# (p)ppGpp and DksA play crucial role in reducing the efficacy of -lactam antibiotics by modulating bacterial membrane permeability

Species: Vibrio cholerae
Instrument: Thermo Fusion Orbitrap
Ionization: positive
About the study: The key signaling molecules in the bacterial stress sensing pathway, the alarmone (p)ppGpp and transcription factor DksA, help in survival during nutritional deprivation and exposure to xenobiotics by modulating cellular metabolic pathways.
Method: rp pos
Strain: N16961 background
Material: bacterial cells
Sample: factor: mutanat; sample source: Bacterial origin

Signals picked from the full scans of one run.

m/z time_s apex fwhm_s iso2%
751.147 219 1.2e4 18 -
225.182 219 8.2e3 96 -
213.149 219 7.5e3 67 -
310.207 219 7.1e3 126 -
237.185 219 6.7e3 12 -
164.979 219 4.6e3 12 -
226.097 219 4.4e3 11 -
238.079 219 4.4e3 16 -
453.214 221 2.8e4 7 -
463.146 221 1.7e4 167 -
535.189 221 1.5e4 7 -
221.190 221 1.3e4 193 -
140.032 221 1.2e4 27 -
123.081 221 1.0e4 32 -
176.985 221 7.8e3 190 -
453.716 221 7.7e3 7 -
256.079 221 7.5e3 19 -
229.180 221 6.9e3 50 -
773.129 221 5.6e3 12 -
348.160 221 5.5e3 27 -
520.139 221 4.1e3 9 -
396.080 222 4.2e4 7 -
143.107 222 4.0e4 523 -
234.097 222 3.9e4 27 -
338.110 222 1.1e4 9 -
149.096 222 1.1e4 83 -
247.227 222 6.0e3 179 -
302.172 222 5.8e3 71 -
179.107 222 5.6e3 23 -
83.049 222 5.5e3 14 -
394.347 222 5.1e3 11 -
81.045 222 4.6e3 27 -
163.039 222 4.2e3 16 -
111.044 224 1.3e4 51 -
184.058 224 8.8e3 34 -
118.050 224 7.6e3 117 -
143.959 224 5.5e3 48 -
141.066 224 5.3e3 34 -
95.061 224 4.6e3 19 -
139.139 224 4.3e3 23 -
197.117 224 3.8e3 41 -
318.166 226 1.8e4 7 -
702.092 226 7.3e3 28 -
177.007 226 5.6e3 71 -
431.068 226 4.2e3 11 -
323.099 228 3.1e4 9 -
237.221 228 1.4e4 223 -
346.055 228 8.7e3 37 -
185.117 228 8.6e3 216 -
240.165 228 7.7e3 149 -
206.102 228 7.3e3 60 -
183.174 229 1.6e4 426 -
430.089 229 5.8e3 170 -
285.243 229 5.5e3 64 -
147.014 231 1.0e4 183 -
317.182 231 5.4e3 9 -
575.125 233 3.9e4 7 -
353.040 233 3.6e4 9 -
369.013 233 3.2e4 7 -
284.156 233 2.8e4 5 -
314.146 233 2.8e4 7 -
402.162 233 1.8e4 7 -
356.156 233 1.7e4 7 -
276.155 233 1.0e4 14 -
347.193 233 9.7e3 7 -
308.047 233 7.5e3 7 -
146.081 233 6.0e3 97 -
131.961 233 4.3e3 16 -
565.321 235 3.3e4 7 -
400.031 235 3.1e4 7 -
385.057 235 2.6e4 7 -
153.041 235 2.6e4 7 -
571.153 235 1.5e4 7 -
337.063 235 1.1e4 7 -
417.083 235 1.1e4 7 -
290.171 236 3.8e4 7 -
361.208 236 3.5e4 5 -
415.042 236 6.9e3 7 -
180.102 236 6.5e3 18 -
282.279 236 5.3e3 23 -
381.188 236 5.1e3 7 -
322.055 238 1.3e4 9 -
387.122 238 1.3e4 7 -
303.166 238 7.6e3 9 -
361.172 238 6.3e3 16 -
924.154 240 1.2e4 12 -
902.172 242 2.8e4 14 -
391.109 242 1.9e4 9 -
260.161 242 1.7e4 12 -
476.188 242 1.4e4 14 -
405.125 242 8.5e3 156 -
100.084 242 6.8e3 21 -
91.039 242 6.4e3 23 -
117.055 242 6.1e3 16 -
369.352 242 3.8e3 16 -
276.119 244 1.6e4 14 -
72.045 244 1.2e4 64 -
184.058 244 1.1e4 21 -
128.107 244 5.3e3 7 -
155.070 244 5.1e3 9 -
173.078 245 1.8e4 9 -
151.097 245 9.9e3 408 -
468.102 245 9.1e3 57 -
480.128 245 6.4e3 7 -
176.055 245 4.7e3 9 -
334.161 247 2.5e4 12 -
302.172 247 8.1e3 14 -
225.185 247 7.1e3 21 -
461.188 247 6.9e3 9 -
241.205 247 5.3e3 23 -
737.320 249 3.9e4 5 -
189.123 249 2.4e4 12 -
139.075 249 2.3e4 273 -
195.123 249 2.1e4 9 -
140.032 249 8.1e3 21 -
211.133 249 5.8e3 11 -
107.967 249 5.5e3 18 -
123.044 249 4.7e3 12 -
354.214 251 3.2e4 7 -
348.177 251 2.9e4 9 -
165.091 251 2.6e4 51 -
605.676 251 1.8e4 16 -
198.037 251 7.5e3 14 -
222.112 251 7.3e3 23 -
280.994 251 6.4e3 19 -
248.967 251 6.2e3 19 -
165.127 251 6.1e3 18 -
213.221 251 4.7e3 9 -
160.097 251 4.7e3 23 -
455.407 252 7.0e3 18 -
122.068 252 6.6e3 64 -
374.103 252 5.9e3 16 -
277.249 252 5.6e3 18 -
253.253 252 4.6e3 11 -
393.083 254 9.8e3 165 -
378.102 254 9.8e3 18 -
348.160 254 5.9e3 23 -
165.164 254 5.1e3 28 -
205.122 254 4.7e3 41 -
375.224 256 3.3e4 7 -
141.091 256 1.5e4 28 -
227.064 256 1.5e4 14 -
304.150 256 9.7e3 7 -
205.082 256 8.8e3 18 -
77.060 256 7.4e3 186 -
193.122 256 4.2e3 21 -
601.662 258 2.9e4 7 -
444.067 258 1.8e4 11 -
793.273 258 1.6e4 12 -
375.188 258 1.4e4 23 -
208.133 258 1.3e4 20 -
394.347 258 5.0e3 19 -
247.227 258 4.7e3 23 -
115.039 260 6.4e3 34 -
627.643 261 3.3e4 7 -
630.652 261 3.2e4 7 -
635.628 261 2.6e4 7 -
357.250 261 1.3e4 11 -
236.209 261 4.6e3 23 -
405.198 263 2.1e4 9 -
320.072 265 3.8e4 7 -
138.055 265 2.7e4 14 -
363.176 265 2.3e4 7 -
215.139 265 2.3e4 16 -
530.160 265 1.2e4 7 -
192.138 265 8.8e3 18 -
175.985 265 4.2e3 27 -
403.128 267 4.4e4 275 -
494.144 267 9.7e3 9 -
117.989 267 4.8e3 51 -
127.050 268 2.5e4 7 -
586.188 268 1.4e4 14 -
421.322 268 8.3e3 252 -
348.177 270 2.8e4 9 -
100.076 270 1.8e4 9 -
212.053 270 1.7e4 14 -
128.115 270 5.1e3 21 -
762.269 272 2.4e4 7 -
149.060 272 2.2e4 7 -
389.239 272 1.4e4 9 -
385.256 272 6.1e3 11 -
253.253 272 5.5e3 23 -
332.182 274 4.0e4 5 -
403.230 274 2.8e4 11 -
768.123 274 1.8e4 16 -
359.229 274 1.3e4 9 -
472.578 274 6.1e3 11 -
423.656 275 3.5e4 5 -
395.677 275 3.5e4 7 -
162.991 275 3.4e4 64 -
118.050 275 8.2e3 177 -
419.214 275 7.0e3 16 -
193.029 275 5.8e3 25 -
203.128 275 5.3e3 11 -
229.180 275 4.8e3 19 -
98.984 277 1.6e4 64 -
302.172 277 1.4e4 11 -
120.981 277 1.2e4 11 -
362.192 279 4.0e4 7 -
345.213 279 3.1e4 9 -
286.176 279 1.5e4 9 -
141.091 279 1.5e4 19 -
347.193 279 1.3e4 16 -
304.133 279 6.8e3 7 -
361.208 279 6.5e3 21 -
343.198 279 5.9e3 7 -
290.171 281 3.5e4 7 -
748.253 281 3.4e4 7 -
317.182 281 1.7e4 16 -
432.246 281 1.0e4 14 -
255.268 281 5.6e3 53 -
332.280 281 4.5e3 32 -
148.976 283 3.0e4 39 -
120.981 283 1.3e4 23 -
386.131 283 8.7e3 23 -
174.128 283 5.8e3 30 -
313.214 283 5.8e3 34 -
128.107 283 4.4e3 19 -
246.145 284 4.1e4 12 -
225.196 284 8.1e3 172 -
241.954 284 5.5e3 11 -
139.139 284 5.3e3 9 -
469.099 284 5.0e3 16 -
332.182 286 2.6e4 7 -
298.082 286 1.0e4 59 -
311.160 286 8.5e3 9 -
156.146 286 6.9e3 199 -
280.097 286 5.3e3 12 -
158.081 286 5.1e3 20 -
411.021 286 4.3e3 12 -
298.086 286 4.1e3 12 -
537.099 288 2.5e4 12 -
316.187 288 1.4e4 21 -
115.039 288 7.2e3 19 -
193.122 288 5.9e3 14 -
165.164 288 4.5e3 14 -
213.221 288 4.3e3 9 -
354.079 290 3.0e4 5 -
400.146 290 1.7e4 11 -
243.134 290 9.1e3 7 -
548.090 290 9.0e3 18 -
305.269 290 8.0e3 310 -
248.967 290 6.0e3 20 -
282.279 290 5.1e3 28 -
116.017 290 4.8e3 62 -
185.042 290 4.5e3 11 -
460.277 291 4.0e4 5 -
187.071 291 3.2e4 19 -
271.033 291 2.3e4 18 -
136.076 291 5.5e3 46 -
306.243 291 3.9e3 16 -
304.187 293 3.9e4 7 -
286.176 293 1.0e4 7 -
165.127 293 7.6e3 68 -
520.139 293 6.1e3 43 -
197.116 293 5.1e3 11 -
279.273 293 4.6e3 23 -
203.128 293 4.5e3 9 -
274.176 295 3.2e4 11 -
217.105 295 2.3e4 7 -
334.197 295 1.7e4 7 -
195.123 295 1.4e4 16 -
212.121 295 1.4e4 7 -
141.091 295 1.3e4 7 -
275.124 295 6.7e3 12 -
394.347 295 5.2e3 27 -
95.061 295 4.4e3 12 -
123.044 297 3.4e4 7 -
233.059 297 1.1e4 7 -
155.070 297 9.5e3 27 -
141.055 297 7.2e3 30 -
161.096 297 6.5e3 99 -
390.097 299 1.8e4 7 -
295.090 299 8.8e3 9 -
331.198 299 7.8e3 11 -
137.060 299 7.0e3 66 -
215.201 299 5.6e3 43 -
256.160 299 4.9e3 44 -
247.129 300 3.7e4 7 -
273.108 300 7.2e3 11 -
456.046 302 3.1e4 9 -
183.101 302 8.8e3 20 -
131.070 302 6.3e3 64 -
211.206 302 6.2e3 73 -
280.097 302 4.3e3 14 -
664.172 304 2.5e4 5 -
333.185 304 2.5e4 181 -
250.201 304 5.1e3 23 -
293.288 304 4.0e3 12 -
289.274 306 1.4e4 358 -
433.229 307 3.4e4 14 -
581.760 307 2.3e4 7 -
229.180 307 6.1e3 36 -
389.203 309 1.1e4 9 -
359.265 309 8.1e3 11 -
225.185 309 7.1e3 174 -
165.139 309 6.3e3 39 -
237.185 309 5.9e3 43 -
285.279 309 5.3e3 30 -
148.976 311 2.6e4 9 -
228.663 311 1.1e4 7 -
241.180 311 5.2e3 50 -
207.159 311 5.0e3 11 -
302.144 311 4.5e3 11 -
315.155 313 9.0e3 9 -
150.006 313 6.5e3 156 -
227.938 313 5.8e3 60 -
128.107 313 5.3e3 20 -
143.082 313 4.7e3 18 -
175.985 313 4.2e3 14 -
517.262 314 2.1e4 9 -
887.372 314 1.5e4 11 -
390.112 314 6.1e3 32 -
110.105 314 6.0e3 43 -
95.061 314 4.3e3 18 -
785.331 316 3.8e4 5 -
487.288 316 2.9e4 7 -
376.616 316 1.6e4 5 -
317.187 316 1.3e4 11 -
247.640 316 1.0e4 7 -
112.120 316 8.3e3 232 -
300.192 318 3.5e4 7 -
377.208 318 1.0e4 9 -
345.043 318 8.2e3 21 -
160.097 318 4.3e3 9 -
360.213 320 3.3e4 7 -
457.679 320 2.9e4 9 -
139.075 320 2.1e4 46 -
181.987 320 1.8e4 234 -
205.086 320 1.4e4 321 -
141.091 320 1.4e4 36 -
474.256 320 1.3e4 7 -
375.187 320 1.2e4 13 -
129.055 320 8.6e3 18 -
208.178 320 7.0e3 160 -
211.133 320 5.9e3 20 -
163.018 320 5.1e3 20 -
203.128 320 5.1e3 25 -
201.112 320 4.8e3 18 -
212.053 320 4.4e3 11 -
148.976 322 3.0e4 30 -
418.735 322 1.6e4 7 -
370.136 322 1.4e4 7 -
153.052 322 8.5e3 39 -
181.071 322 8.1e3 254 -
115.038 322 5.3e3 16 -
223.133 322 4.9e3 9 -
154.956 322 4.4e3 18 -
215.164 323 1.6e4 378 -
404.127 323 1.1e4 257 -
217.107 323 9.2e3 25 -
241.205 323 7.7e3 73 -
181.084 323 6.4e3 21 -
187.097 323 6.1e3 64 -
398.131 323 5.3e3 11 -
119.070 323 4.0e3 20 -
358.197 325 2.9e4 7 -
348.159 325 1.0e4 98 -
255.196 325 6.4e3 27 -
280.097 325 5.1e3 14 -
284.929 325 4.9e3 21 -
213.221 325 3.8e3 11 -
165.091 327 1.6e4 14 -
173.029 327 7.8e3 131 -
250.201 327 6.4e3 13 -
193.029 327 6.2e3 76 -
149.096 327 5.5e3 25 -
70.065 327 4.4e3 14 -
330.202 329 1.4e4 11 -
175.133 329 7.3e3 339 -
257.211 329 4.4e3 13 -
562.272 331 3.5e4 7 -
136.062 331 2.8e4 11 -
129.055 331 7.4e3 28 -
175.985 331 4.2e3 20 -
261.131 332 3.2e4 7 -
364.617 332 3.1e4 7 -
239.149 332 2.9e4 9 -
474.257 332 2.6e4 7 -
294.145 332 2.0e4 11 -
517.262 332 1.8e4 11 -
389.203 332 1.5e4 12 -
214.090 332 8.0e3 316 -
159.065 332 6.6e3 94 -
159.969 332 6.1e3 147 -
85.029 332 5.0e3 20 -
193.122 332 4.4e3 69 -
161.981 334 9.2e3 259 -
281.248 334 6.3e3 55 -
525.260 336 2.5e4 7 -
318.166 336 2.3e4 7 -
348.177 336 2.2e4 9 -
151.148 336 6.6e3 190 -
474.292 338 1.3e4 7 -
280.994 338 8.9e3 201 -
137.030 338 5.1e3 30 -
218.183 338 4.7e3 16 -
267.134 339 2.1e4 7 -
231.043 339 1.9e4 9 -
253.025 339 8.1e3 7 -
